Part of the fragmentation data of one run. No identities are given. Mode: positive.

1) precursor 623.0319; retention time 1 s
intense (over 30%): 477.9834, 540.0023, 623.0322 | moderate (5 to 30%): 331.9394, 351.9455, 393.9603, 413.9673, 415.9634, 455.9797, 475.9870, 541.0041, 558.0145 | faint (up to 5%): 289.9224, 353.9432, 457.9763

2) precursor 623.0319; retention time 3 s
intense (over 30%): 477.9836, 540.0023, 623.0325 | moderate (5 to 30%): 289.9238, 331.9393, 351.9458, 393.9600, 413.9679, 415.9637, 455.9820, 475.9873, 541.0065, 558.0151 | faint (up to 5%): 353.9435, 457.9757, 478.9832, 559.0159

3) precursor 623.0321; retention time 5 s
intense (over 30%): 540.0031, 623.0318 | moderate (5 to 30%): 289.9251, 331.9385, 351.9465, 393.9598, 413.9675, 415.9617, 455.9796, 475.9874, 477.9836, 541.0051, 558.0138 | faint (up to 5%): 457.9764

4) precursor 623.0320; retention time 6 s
intense (over 30%): 477.9831, 540.0027, 558.0142, 623.0320 | moderate (5 to 30%): 289.9240, 331.9381, 351.9472, 393.9590, 413.9669, 415.9637, 455.9811, 457.9778, 475.9878, 541.0056 | faint (up to 5%): 353.9423, 559.0186

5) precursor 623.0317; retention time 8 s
intense (over 30%): 477.9832, 540.0029, 623.0323 | moderate (5 to 30%): 331.9389, 351.9470, 393.9593, 413.9661, 415.9648, 455.9805, 475.9877, 541.0034, 558.0150 | faint (up to 5%): 287.9291, 353.9411, 457.9795, 478.9800

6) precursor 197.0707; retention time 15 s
intense (over 30%): 98.9259, 132.9180, 150.9307 | moderate (5 to 30%): 70.9006, 72.0220, 72.8797, 83.9878, 84.0273, 90.8968, 110.0261, 111.9366, 116.9405, 118.0418, 134.9556, 138.0215, 142.9117, 148.9321, 151.9339, 152.9664, 155.9354, 168.9451, 195.0591

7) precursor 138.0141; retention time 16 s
intense (over 30%): 91.9974, 94.0139, 138.0143 | moderate (5 to 30%): 70.0076, 77.9779, 79.9950, 93.0030, 95.9947, 98.9263, 110.0125, 135.9973 | faint (up to 5%): 64.9786, 78.9867, 82.0110, 95.0181, 96.9977, 116.9439, 125.0032

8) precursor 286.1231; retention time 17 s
intense (over 30%): 70.0071, 83.9910, 110.0249, 127.0435, 181.0649, 209.0632 | moderate (5 to 30%): 84.0262, 112.0391, 116.0266, 129.0601, 130.0541, 132.0228, 155.0435, 155.9346, 156.0403, 157.9751, 158.0564, 175.0853, 215.9698, 227.0787, 229.0921, 269.1064

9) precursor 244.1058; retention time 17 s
intense (over 30%): 70.0065, 83.9896, 84.0267, 116.0246, 130.0076, 141.0254, 170.0355, 200.9889, 225.0980 | moderate (5 to 30%): 72.0233, 86.0442, 110.0250, 130.0453, 132.9182, 139.0451, 147.0365, 167.0459, 182.9729, 185.0609, 185.9642, 187.0740, 226.0922

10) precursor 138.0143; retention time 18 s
intense (over 30%): 118.9902, 136.0211, 138.0135 | moderate (5 to 30%): 64.9776, 70.0071, 77.9786, 84.0257, 91.0018, 91.9733, 91.9978, 93.0066, 93.9883, 94.0140, 94.9588, 95.9928, 98.9266, 107.0010, 109.9881, 110.0131, 116.9399, 119.9916, 125.0069

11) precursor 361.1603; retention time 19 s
intense (over 30%): 72.0232, 83.9894, 102.0059, 129.0599, 130.0070, 135.9978, 136.0353, 148.0218, 163.9991, 169.0633, 182.0135, 185.0236, 203.0371, 228.0238, 245.0534, 262.0819 | moderate (5 to 30%): 87.0013, 127.0426, 159.0395, 186.0932, 197.0667, 199.0402

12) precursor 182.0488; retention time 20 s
intense (over 30%): 91.0020, 94.9979, 119.0043, 122.9999, 136.0345 | moderate (5 to 30%): 92.0057, 103.0040, 107.0011, 118.0196, 124.0056, 137.0373, 147.0048 | faint (up to 5%): 70.0074, 84.0256, 86.0052, 96.0010, 107.0260, 109.0170, 117.0120, 120.0066, 152.9727, 165.0203

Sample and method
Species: Bacteroides thetaiotaomicron
Acquired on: impact HD
This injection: strain: VPI-5482; treatment: coffee extract; medium: diluted BHI; setting: anaerobic; extract: 50% methanol-water; time: 48 h
Project: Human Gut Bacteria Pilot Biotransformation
